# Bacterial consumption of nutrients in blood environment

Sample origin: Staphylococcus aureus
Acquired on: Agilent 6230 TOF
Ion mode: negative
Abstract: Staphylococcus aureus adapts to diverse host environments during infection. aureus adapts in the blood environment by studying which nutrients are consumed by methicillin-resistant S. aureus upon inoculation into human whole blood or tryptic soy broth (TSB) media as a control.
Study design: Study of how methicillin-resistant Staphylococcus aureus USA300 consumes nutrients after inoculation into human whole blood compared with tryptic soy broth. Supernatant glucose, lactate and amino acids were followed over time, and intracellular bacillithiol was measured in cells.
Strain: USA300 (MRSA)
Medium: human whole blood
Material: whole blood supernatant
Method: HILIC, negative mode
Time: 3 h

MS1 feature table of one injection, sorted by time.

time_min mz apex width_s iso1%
2.47 363.117 1.1e4 24 -
2.47 266.973 9.9e3 18 -
2.47 657.019 9.6e3 9 -
2.47 243.011 9.5e3 15 -
2.47 572.004 8.2e3 6 -
2.47 523.087 8.0e3 10 -
2.47 635.052 7.6e3 19 -
2.47 278.015 7.5e3 9 -
2.47 366.960 6.9e3 7 -
2.47 445.221 6.7e3 9 -
2.47 560.275 6.6e3 11 -
2.47 391.140 6.5e3 12 -
2.47 427.093 6.3e3 7 -
2.47 707.308 6.2e3 8 -
2.48 489.134 1.6e4 14 38
2.48 519.203 1.5e4 14 -
2.48 595.274 1.4e4 11 -
2.48 757.485 1.2e4 47 59
2.48 495.192 1.1e4 10 -
2.48 755.833 1.1e4 8 -
2.48 204.974 9.9e3 12 -
2.48 749.350 9.6e3 8 -
2.48 334.883 8.5e3 8 -
2.48 669.982 8.5e3 4 -
2.48 111.859 7.9e3 8 -
2.48 497.185 7.2e3 10 -
2.48 498.125 6.6e3 10 -
2.48 353.210 6.5e3 24 -
2.50 693.251 2.7e4 9 -
2.50 510.858 2.1e4 8 -
2.50 630.816 1.7e4 6 -
2.50 116.927 1.6e4 40 -
2.50 352.890 1.2e4 10 -
2.50 471.132 1.1e4 13 -
2.50 428.856 8.1e3 7 -
2.50 601.215 7.7e3 20 -
2.50 526.833 7.0e3 5 -
2.50 183.001 6.3e3 13 -
2.52 501.144 3.6e4 13 36
2.52 314.904 2.8e4 12 -
2.52 771.500 2.8e4 15 60
2.52 532.840 2.1e4 7 -
2.52 130.942 1.4e4 10 -
2.52 216.927 1.4e4 9 -
2.52 503.160 1.3e4 10 -
2.52 533.217 1.1e4 12 -
2.52 434.863 1.1e4 7 -
2.52 154.925 1.1e4 12 -
2.52 765.212 9.2e3 9 -
2.52 455.117 9.2e3 6 -
2.52 799.529 9.0e3 17 59
2.52 336.887 8.8e3 10 -
2.52 509.077 8.4e3 8 -
2.52 426.160 8.1e3 9 -
2.52 652.800 7.6e3 5 -
2.52 309.154 7.5e3 17 -
2.52 849.338 7.5e3 8 -
2.52 504.167 7.5e3 30 -
2.52 549.239 7.0e3 11 -
2.52 138.858 6.4e3 14 -
2.52 524.277 6.4e3 9 -
2.52 682.327 6.3e3 7 -
2.52 214.922 6.1e3 10 -
2.53 133.945 2.2e4 39 -
2.53 785.516 2.2e4 14 62
2.53 441.101 1.9e4 13 -
2.53 473.115 1.9e4 12 36
2.53 578.283 1.6e4 12 46
2.53 598.258 1.5e4 11 45
2.53 268.989 1.2e4 13 -
2.53 559.877 1.2e4 12 -
2.53 173.985 1.1e4 24 -
2.53 250.058 1.0e4 4 -
2.53 499.159 9.2e3 14 -
2.53 407.136 8.7e3 18 -
2.53 622.257 8.2e3 7 -
2.53 421.148 8.1e3 10 -
2.53 296.040 7.2e3 19 -
2.53 431.210 7.1e3 10 -
2.53 497.176 6.7e3 14 -
2.53 547.234 6.7e3 7 -
2.53 295.130 6.6e3 9 -
2.53 577.269 6.6e3 8 -
2.53 735.446 6.5e3 9 -
2.53 284.045 6.4e3 10 -
2.53 236.090 6.2e3 21 -
2.55 200.095 8.3e3 11 -
2.55 312.057 8.2e3 12 -
2.55 461.901 7.9e3 12 -
2.55 577.279 6.4e3 8 -
2.57 478.288 1.4e4 15 -
2.57 264.939 1.2e4 30 -
2.57 1021.642 1.1e4 11 -
2.57 277.037 8.1e3 19 -
2.57 611.269 8.0e3 17 -
2.58 564.934 2.7e4 15 -
2.58 684.892 1.1e4 8 -
2.58 500.274 1.1e4 11 -
2.58 787.928 9.4e3 5 -
2.58 605.318 7.1e3 10 -
2.58 700.205 6.5e3 7 -
2.58 542.959 6.2e3 4 -
2.60 466.957 2.3e4 14 -
2.60 711.930 7.7e3 12 -
2.60 670.313 7.2e3 16 -
2.62 667.969 2.0e4 12 -
2.62 814.965 1.3e4 10 -
2.62 339.099 1.2e4 13 -
2.63 591.971 2.7e4 12 -
2.63 569.989 2.1e4 11 -
2.63 689.948 1.8e4 13 -
2.63 339.095 1.1e4 23 -
2.63 601.209 1.1e4 8 -
2.63 863.981 7.8e3 7 -
2.63 836.947 6.4e3 9 -
2.63 918.006 6.3e3 5 -
2.63 465.198 6.3e3 6 -
2.63 509.969 6.2e3 6 -
2.65 126.003 3.8e4 13 -
2.65 820.018 2.0e4 8 30
2.65 716.984 1.6e4 10 -
2.65 744.021 1.4e4 8 -
2.65 749.080 1.1e4 6 -
2.65 1045.009 1.1e4 10 -
2.65 1037.989 1.1e4 15 -
2.65 939.980 1.0e4 9 -
2.65 738.968 7.7e3 10 -
2.65 299.971 7.3e3 5 -
2.65 659.180 7.0e3 9 -
2.65 1064.995 6.9e3 6 -
2.67 450.197 3.2e4 13 -
2.67 493.994 3.1e4 11 -
2.67 619.008 2.8e4 8 17
2.67 722.041 2.5e4 7 22
2.67 695.003 2.4e4 9 20
2.67 304.069 2.4e4 10 -
2.67 225.058 2.3e4 9 -
2.67 624.066 1.8e4 7 -
2.67 79.957 1.6e4 12 -
2.67 842.000 1.5e4 8 -
2.67 521.029 1.5e4 8 -
2.67 847.055 1.5e4 7 -
2.67 464.213 1.3e4 14 -
2.67 603.301 1.0e4 11 -
2.67 646.043 1.0e4 6 -
2.67 945.035 9.5e3 7 -
2.67 640.988 9.3e3 9 -
2.67 869.038 9.1e3 6 -
2.67 792.989 9.0e3 9 -
2.67 1092.047 8.1e3 69 -
2.68 591.138 3.3e4 9 26
2.68 187.003 2.9e4 27 -
2.68 368.980 1.9e4 14 -
2.68 422.165 1.8e4 13 -
2.68 1053.876 1.7e4 111 -
2.68 515.973 1.0e4 8 -
2.68 396.020 8.6e3 6 -
2.68 452.174 7.7e3 11 -
2.68 765.999 7.3e3 7 -
2.68 381.108 6.7e3 7 -
2.68 841.169 6.5e3 5 -
2.70 235.994 1.0e4 16 -
2.70 84.976 9.3e3 96 -
2.70 577.284 8.8e3 10 -
2.70 216.035 7.0e3 13 -
2.70 299.968 6.9e3 5 -
2.72 613.124 1.1e4 9 -
2.72 613.952 1.0e4 12 -
2.72 126.994 6.2e3 8 -
2.73 488.939 8.3e3 14 -
2.73 390.956 7.2e3 12 -
2.73 111.943 6.5e3 6 -
2.75 387.113 2.6e4 14 22
2.75 476.276 2.5e4 12 -
2.75 243.966 2.4e4 17 -
2.75 341.942 2.3e4 37 -
2.75 662.913 1.7e4 7 -
2.75 586.916 1.1e4 7 -
2.75 586.084 1.0e4 9 -
2.75 507.217 8.9e3 20 -
2.75 524.088 7.1e3 9 -
2.77 639.284 3.5e4 15 36
2.77 625.288 1.3e4 37 46
2.77 481.166 9.4e3 19 -
2.77 204.981 9.3e3 11 -
2.77 684.060 8.3e3 9 -
2.77 461.901 7.7e3 7 -
2.77 363.928 7.5e3 8 -
2.77 497.190 7.4e3 20 -
2.77 486.169 7.0e3 22 -
2.77 178.899 6.5e3 5 -
2.77 464.307 6.1e3 9 -
2.78 404.105 1.8e4 17 -
2.78 537.897 1.3e4 8 -
2.78 559.047 1.1e4 11 -
2.78 635.055 7.6e3 31 -
2.78 138.875 7.6e3 8 -
2.78 493.214 7.2e3 19 -
2.78 167.010 7.0e3 13 -
2.78 307.009 6.9e3 11 -
